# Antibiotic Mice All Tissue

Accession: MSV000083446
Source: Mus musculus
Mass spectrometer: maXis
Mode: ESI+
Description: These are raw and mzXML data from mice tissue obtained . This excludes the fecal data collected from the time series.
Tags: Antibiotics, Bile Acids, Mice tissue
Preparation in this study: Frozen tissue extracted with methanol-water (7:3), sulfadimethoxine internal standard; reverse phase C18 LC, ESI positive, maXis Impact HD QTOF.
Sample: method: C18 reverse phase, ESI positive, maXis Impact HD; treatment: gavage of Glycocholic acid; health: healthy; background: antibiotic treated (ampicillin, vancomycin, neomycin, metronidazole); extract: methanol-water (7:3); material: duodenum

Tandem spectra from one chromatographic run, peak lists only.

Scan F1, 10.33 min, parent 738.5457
-----
mz 90.0563 intensity 5
mz 95.0862 intensity 5
mz 149.0490 intensity 5
mz 157.1253 intensity 6
mz 164.9209 intensity 7
mz 179.0444 intensity 5
mz 184.0666 intensity 10
mz 313.2761 intensity 18
mz 317.9644 intensity 7
mz 330.2795 intensity 5
mz 389.0666 intensity 6
mz 447.2970 intensity 6
mz 600.4933 intensity 5
mz 738.5510 intensity 100
-----

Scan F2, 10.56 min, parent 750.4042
-----
mz 105.0679 intensity 3
mz 121.0942 intensity 3
mz 184.0728 intensity 5
mz 264.1579 intensity 3
mz 339.8460 intensity 3
mz 364.2632 intensity 4
mz 386.2761 intensity 3
mz 709.2012 intensity 5
mz 709.3798 intensity 100
mz 710.3835 intensity 41
mz 711.3749 intensity 44
mz 712.3273 intensity 5
mz 712.3799 intensity 14
mz 713.3950 intensity 4
-----

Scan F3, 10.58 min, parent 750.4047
-----
mz 95.0879 intensity 2
mz 264.8612 intensity 3
mz 582.4773 intensity 3
mz 693.3491 intensity 2
mz 709.2710 intensity 3
mz 709.3793 intensity 100
mz 710.3844 intensity 43
mz 711.3773 intensity 38
mz 712.3878 intensity 14
mz 750.4117 intensity 2
-----

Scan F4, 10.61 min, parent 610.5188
-----
mz 140.0702 intensity 4
mz 142.9371 intensity 7
mz 145.0965 intensity 5
mz 161.1244 intensity 4
mz 162.9020 intensity 5
mz 164.9196 intensity 10
mz 201.1316 intensity 5
mz 252.2677 intensity 17
mz 264.2675 intensity 100
mz 265.2704 intensity 21
mz 277.1405 intensity 5
mz 282.2783 intensity 14
mz 283.2787 intensity 6
mz 286.0083 intensity 5
-----

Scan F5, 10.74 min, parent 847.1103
-----
mz 142.9395 intensity 26
mz 223.0624 intensity 29
mz 239.0957 intensity 13
mz 281.0456 intensity 16
mz 299.0598 intensity 32
mz 355.0670 intensity 100
mz 356.0670 intensity 13
mz 359.0253 intensity 18
mz 371.1024 intensity 65
mz 372.1034 intensity 14
mz 385.2617 intensity 17
mz 429.0891 intensity 30
mz 430.0892 intensity 13
mz 445.1231 intensity 17
-----

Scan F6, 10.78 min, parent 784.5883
-----
mz 184.0715 intensity 100
mz 185.0734 intensity 6
mz 337.2761 intensity 3
mz 352.2522 intensity 4
mz 619.2764 intensity 4
-----

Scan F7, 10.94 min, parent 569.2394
-----
mz 142.9176 intensity 8
mz 142.9403 intensity 12
mz 144.9337 intensity 5
mz 164.9191 intensity 100
mz 166.9183 intensity 12
mz 264.2715 intensity 8
mz 327.3367 intensity 8
mz 383.3015 intensity 6
mz 457.2946 intensity 6
mz 465.2386 intensity 6
mz 511.2615 intensity 5
-----

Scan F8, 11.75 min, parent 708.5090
-----
mz 439.1998 intensity 6
mz 495.2613 intensity 42
mz 496.2653 intensity 16
mz 497.2704 intensity 5
mz 551.3263 intensity 100
mz 552.3289 intensity 34
mz 553.3363 intensity 6
mz 607.3913 intensity 63
mz 608.3926 intensity 38
mz 609.4009 intensity 4
mz 639.4950 intensity 11
mz 663.4545 intensity 50
mz 664.4578 intensity 23
mz 665.4561 intensity 6
-----

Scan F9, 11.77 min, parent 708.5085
-----
mz 439.1998 intensity 9
mz 440.2048 intensity 4
mz 495.2624 intensity 69
mz 496.2684 intensity 24
mz 551.3276 intensity 100
mz 552.3269 intensity 35
mz 553.3334 intensity 7
mz 607.3898 intensity 89
mz 608.3901 intensity 32
mz 609.4065 intensity 7
mz 663.3580 intensity 4
mz 663.4533 intensity 60
mz 664.4557 intensity 28
mz 665.4523 intensity 7
-----

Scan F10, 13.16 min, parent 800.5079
-----
mz 148.0028 intensity 100
mz 395.2615 intensity 11
mz 484.2459 intensity 18
mz 485.2606 intensity 12
mz 486.2543 intensity 8
mz 502.2595 intensity 75
mz 503.2623 intensity 14
mz 520.2626 intensity 46
mz 521.2722 intensity 25
mz 538.2801 intensity 19
mz 657.4781 intensity 7
mz 675.5031 intensity 8
mz 676.4929 intensity 10
mz 800.5158 intensity 16
-----

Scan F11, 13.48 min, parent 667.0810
-----
mz 129.0973 intensity 8
mz 131.0789 intensity 7
mz 139.0899 intensity 6
mz 173.1266 intensity 6
mz 183.1027 intensity 5
mz 226.1615 intensity 6
mz 235.0820 intensity 6
mz 261.1605 intensity 10
mz 395.2455 intensity 6
mz 484.8177 intensity 6
mz 584.6984 intensity 6
mz 621.9065 intensity 6
mz 622.0145 intensity 100
mz 623.0264 intensity 18
-----

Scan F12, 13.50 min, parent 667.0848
-----
mz 120.0820 intensity 7
mz 129.1013 intensity 10
mz 130.0602 intensity 5
mz 143.0821 intensity 6
mz 201.1189 intensity 7
mz 304.9557 intensity 6
mz 371.0648 intensity 5
mz 411.1945 intensity 5
mz 413.2372 intensity 5
mz 445.2809 intensity 5
mz 513.0119 intensity 6
mz 622.0296 intensity 100
mz 623.0341 intensity 11
mz 624.0413 intensity 7
-----

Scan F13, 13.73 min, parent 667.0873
-----
mz 104.0562 intensity 3
mz 169.1333 intensity 2
mz 270.9558 intensity 2
mz 288.8001 intensity 2
mz 374.9610 intensity 2
mz 478.0135 intensity 3
mz 540.0030 intensity 12
mz 609.8992 intensity 2
mz 622.0281 intensity 100
mz 623.0441 intensity 17
mz 624.0422 intensity 3
mz 625.0430 intensity 3
-----

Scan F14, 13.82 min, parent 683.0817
-----
mz 320.8477 intensity 5
mz 415.9760 intensity 8
mz 510.4149 intensity 9
mz 540.0025 intensity 11
mz 550.1802 intensity 6
mz 601.2044 intensity 7
mz 621.8027 intensity 5
mz 622.0322 intensity 100
mz 623.0287 intensity 17
-----

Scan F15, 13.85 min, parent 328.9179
-----
mz 172.8618 intensity 27
mz 190.8689 intensity 14
mz 196.8888 intensity 8
mz 197.8994 intensity 9
mz 200.8654 intensity 15
mz 201.8638 intensity 11
mz 208.8848 intensity 28
mz 215.9003 intensity 40
mz 224.8966 intensity 16
mz 225.8952 intensity 13
mz 226.8955 intensity 100
mz 227.8950 intensity 10
mz 244.8843 intensity 10
mz 254.8919 intensity 13
-----

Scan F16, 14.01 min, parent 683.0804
-----
mz 527.3369 intensity 4
mz 540.0107 intensity 11
mz 621.9705 intensity 6
mz 622.0301 intensity 100
mz 623.0308 intensity 14
-----

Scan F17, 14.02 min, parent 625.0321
-----
mz 289.9424 intensity 2
mz 393.9695 intensity 3
mz 413.9785 intensity 2
mz 455.9892 intensity 3
mz 475.9935 intensity 4
mz 477.9874 intensity 5
mz 540.0065 intensity 14
mz 541.0078 intensity 3
mz 558.0153 intensity 4
mz 622.0301 intensity 100
mz 623.0315 intensity 22
-----
